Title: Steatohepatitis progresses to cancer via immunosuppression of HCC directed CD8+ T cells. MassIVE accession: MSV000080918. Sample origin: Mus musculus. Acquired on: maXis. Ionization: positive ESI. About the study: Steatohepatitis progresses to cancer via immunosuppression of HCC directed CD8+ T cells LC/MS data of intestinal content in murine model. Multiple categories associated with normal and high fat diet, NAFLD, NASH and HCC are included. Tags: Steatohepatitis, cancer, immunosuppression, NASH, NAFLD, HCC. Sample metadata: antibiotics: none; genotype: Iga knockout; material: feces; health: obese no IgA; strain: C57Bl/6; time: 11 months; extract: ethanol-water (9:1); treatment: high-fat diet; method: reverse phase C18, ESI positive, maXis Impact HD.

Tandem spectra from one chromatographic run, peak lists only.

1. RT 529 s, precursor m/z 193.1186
95.0881; 23
97.1011; 21
110.0935; 13
112.9965; 26
131.0028; 17
134.0693; 23
135.0451; 51
135.1162; 19
149.0090; 37
149.0920; 14
149.1362; 28
164.9753; 17
167.0044; 14
167.0262; 27
171.0131; 24
183.1080; 23
184.1913; 21
193.1179; 100

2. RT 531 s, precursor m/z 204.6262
79.0467; 4
81.0676; 5
96.0892; 5
97.1008; 11
98.9791; 4
99.0792; 4
111.1171; 4
116.9883; 4
121.1050; 10
130.9998; 37
132.0031; 5
135.1187; 10
149.0136; 41
167.0210; 21
184.1138; 8
184.1880; 4
193.1180; 100
194.1270; 4

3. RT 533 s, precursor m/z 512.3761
104.1064; 20
149.0131; 6
155.0121; 6
184.0736; 19
223.0529; 8
230.1373; 22
293.1799; 7
311.1905; 26
312.1905; 7
329.2052; 13
341.3075; 96
342.3103; 16
348.2455; 100
348.7458; 46
367.2144; 7
477.2964; 8
510.3918; 57
512.3742; 19

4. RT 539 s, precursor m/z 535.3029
104.1064; 31
105.1078; 3
125.0009; 9
131.0832; 3
176.9932; 3
184.0749; 100
185.0729; 2
195.0048; 9
258.1110; 5
341.3096; 9
393.3380; 5
394.3438; 3
443.2587; 3
520.3751; 8
532.3701; 5
533.3269; 4
533.3830; 6
535.3016; 51

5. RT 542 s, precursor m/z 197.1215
79.0533; 20
81.0677; 6
86.9760; 7
95.0835; 19
98.9768; 11
109.1009; 9
111.0835; 11
119.0837; 7
122.0537; 10
131.0020; 67
137.1291; 9
138.1372; 8
139.1118; 8
149.0120; 100
149.1355; 12
161.1317; 9
167.0238; 25
197.1190; 28

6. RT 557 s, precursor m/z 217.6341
109.1037; 5
112.9913; 5
122.1044; 4
123.1191; 4
131.0034; 43
137.1335; 6
147.1197; 6
149.0132; 61
151.1550; 4
167.0211; 16
175.0600; 4
188.2139; 6
197.0878; 4
197.1216; 100
198.8323; 4
206.1267; 66
215.1281; 4
216.1234; 5

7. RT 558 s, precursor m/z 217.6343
81.0661; 7
96.0905; 5
97.1045; 3
123.1185; 12
131.0019; 33
149.0127; 19
149.1354; 4
151.0152; 6
163.1497; 4
167.0246; 23
181.1603; 3
183.8146; 4
184.1162; 6
197.1200; 84
198.1225; 4
200.2545; 4
206.1256; 100
207.1341; 6

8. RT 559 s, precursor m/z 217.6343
81.0691; 12
95.0523; 6
95.0846; 8
100.9909; 7
105.0676; 5
112.0284; 6
131.0029; 50
132.0088; 8
136.1259; 6
149.0105; 27
151.1501; 7
162.1374; 6
167.0211; 17
197.1213; 75
197.8476; 5
198.1295; 12
206.1270; 100
215.1376; 15

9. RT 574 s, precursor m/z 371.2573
102.0922; 3
112.0267; 5
149.0092; 7
163.1459; 3
240.1626; 3
247.1706; 4
263.2416; 4
295.1928; 5
311.2950; 43
312.2999; 15
313.2069; 4
337.2656; 4
341.3304; 4
349.8152; 4
350.2628; 17
350.7582; 9
355.2582; 4
371.2596; 100

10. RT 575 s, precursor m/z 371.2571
112.0274; 6
119.0843; 3
131.0020; 4
223.0512; 8
231.1478; 9
240.1554; 6
283.2633; 4
295.1956; 4
311.2967; 32
312.3022; 8
313.2055; 5
322.2519; 3
331.2163; 8
350.2610; 68
350.7572; 19
351.2672; 4
352.2545; 3
371.2564; 100

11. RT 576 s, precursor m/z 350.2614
85.0992; 7
95.0854; 8
112.0263; 11
123.1142; 5
131.0024; 17
223.0494; 14
231.1476; 10
239.2385; 21
257.2516; 8
295.1993; 12
313.2048; 30
313.2791; 45
314.2815; 7
331.2194; 20
331.2831; 11
332.2220; 8
332.2881; 9
350.2602; 100

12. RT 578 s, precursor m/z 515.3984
112.0280; 3
131.0011; 5
142.0272; 44
223.0501; 5
231.1456; 12
295.1960; 5
313.2070; 9
331.2190; 9
350.2616; 100
350.7614; 38
351.2641; 10
351.7677; 3
359.2665; 3
387.2433; 8
473.3081; 6
512.3839; 4
513.3610; 10
515.3965; 17

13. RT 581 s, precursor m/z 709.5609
353.2684; 100
354.2713; 20
355.2733; 2
363.2684; 4
379.2843; 81
380.2877; 19
381.2912; 3
528.4054; 4
541.4128; 3

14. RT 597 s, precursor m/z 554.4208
112.0288; 3
131.0022; 4
149.0153; 2
207.1356; 2
223.0528; 7
244.1519; 20
321.2117; 13
339.2213; 33
339.2870; 2
340.2254; 6
357.2292; 6
376.2759; 100
376.7783; 51
377.2802; 12
378.2687; 4
378.7748; 2
552.4037; 4
554.4236; 24

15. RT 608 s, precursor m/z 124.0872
123.0902; 8
124.0393; 100
124.0869; 82
124.3174; 2

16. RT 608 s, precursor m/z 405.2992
147.0882; 3
152.0697; 3
171.1365; 7
174.9915; 4
202.0921; 3
206.1007; 4
222.1079; 4
227.1047; 4
244.1618; 4
283.1772; 4
319.1843; 4
343.2997; 4
383.7890; 15
385.2673; 4
386.2697; 3
402.7886; 6
402.8133; 4
405.2999; 100

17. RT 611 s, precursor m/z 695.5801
339.2893; 94
340.2917; 15
341.2960; 3
376.3214; 3
379.2847; 100
380.2875; 20
692.5311; 4
693.4986; 4
693.5664; 18

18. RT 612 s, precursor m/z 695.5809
337.2718; 2
339.2903; 76
340.2929; 15
376.3232; 4
377.2683; 3
379.2842; 100
380.2856; 20
381.2877; 3
692.5120; 4
692.5812; 3
693.4712; 2
693.5624; 10

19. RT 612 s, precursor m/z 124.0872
123.0570; 4
123.0919; 3
124.0397; 100
124.0877; 51

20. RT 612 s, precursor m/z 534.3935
142.0264; 7
155.0163; 5
184.0728; 5
279.1534; 4
282.2811; 4
362.3804; 37
363.3853; 8
380.3917; 7
397.3734; 9
401.3213; 4
491.3551; 4
493.3717; 5
513.3724; 5
516.3893; 5
519.4048; 5
531.3693; 44
532.3703; 27
534.3918; 100

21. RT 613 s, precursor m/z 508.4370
85.0274; 18
142.0264; 15
144.1013; 4
191.1083; 5
217.1202; 6
335.2832; 5
336.3653; 12
337.3676; 6
353.2476; 8
354.3752; 8
355.7809; 5
356.3110; 4
488.3949; 5
490.3755; 5
505.3464; 7
506.3434; 7
506.3786; 7
508.4373; 100

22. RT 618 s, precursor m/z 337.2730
95.0854; 1
331.2214; 1
335.2986; 2
337.2733; 100

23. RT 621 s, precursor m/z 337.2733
81.0678; 1
95.0839; 2
110.9106; 1
131.0844; 1
147.0932; 1
151.1139; 1
157.0614; 1
192.1893; 2
204.2171; 1
253.1622; 1
257.2548; 1
285.7365; 1
289.2491; 2
318.2883; 2
319.3046; 2
331.2127; 2
335.2985; 6
337.2732; 100

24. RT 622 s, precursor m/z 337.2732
81.0660; 6
111.1220; 7
123.1072; 6
125.0914; 8
127.0689; 7
169.0523; 7
199.1529; 6
219.1341; 6
239.1647; 6
279.2372; 7
289.2500; 10
294.2393; 7
304.2358; 6
331.2184; 9
335.1286; 7
335.2599; 7
335.2967; 12
337.2722; 100

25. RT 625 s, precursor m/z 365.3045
363.2871; 15
365.3043; 100

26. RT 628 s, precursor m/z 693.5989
184.0761; 5
349.2742; 4
351.2891; 100
352.2450; 3
352.2945; 24
363.2898; 9
365.3044; 53
366.3117; 8
367.3183; 3
676.4880; 2
690.4951; 5
690.5563; 5
691.4855; 7
691.5870; 4

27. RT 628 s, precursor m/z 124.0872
84.9576; 3
124.0873; 100

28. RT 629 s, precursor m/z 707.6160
125.0003; 2
184.0749; 71
185.0773; 6
351.2898; 10
363.2892; 15
364.2948; 5
365.3052; 100
366.3085; 24
367.3130; 3
704.5797; 4
705.4792; 2
705.5297; 3
705.5911; 7

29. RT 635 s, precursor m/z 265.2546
93.0701; 5
95.0869; 7
97.1007; 16
109.0993; 6
110.1046; 5
121.1045; 7
135.1203; 11
136.1111; 7
145.0955; 6
149.1324; 8
163.1494; 11
218.1443; 5
240.0324; 4
247.2445; 11
247.2733; 7
249.1468; 5
265.2559; 100

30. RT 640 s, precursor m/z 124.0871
102.9457; 3
124.0868; 100
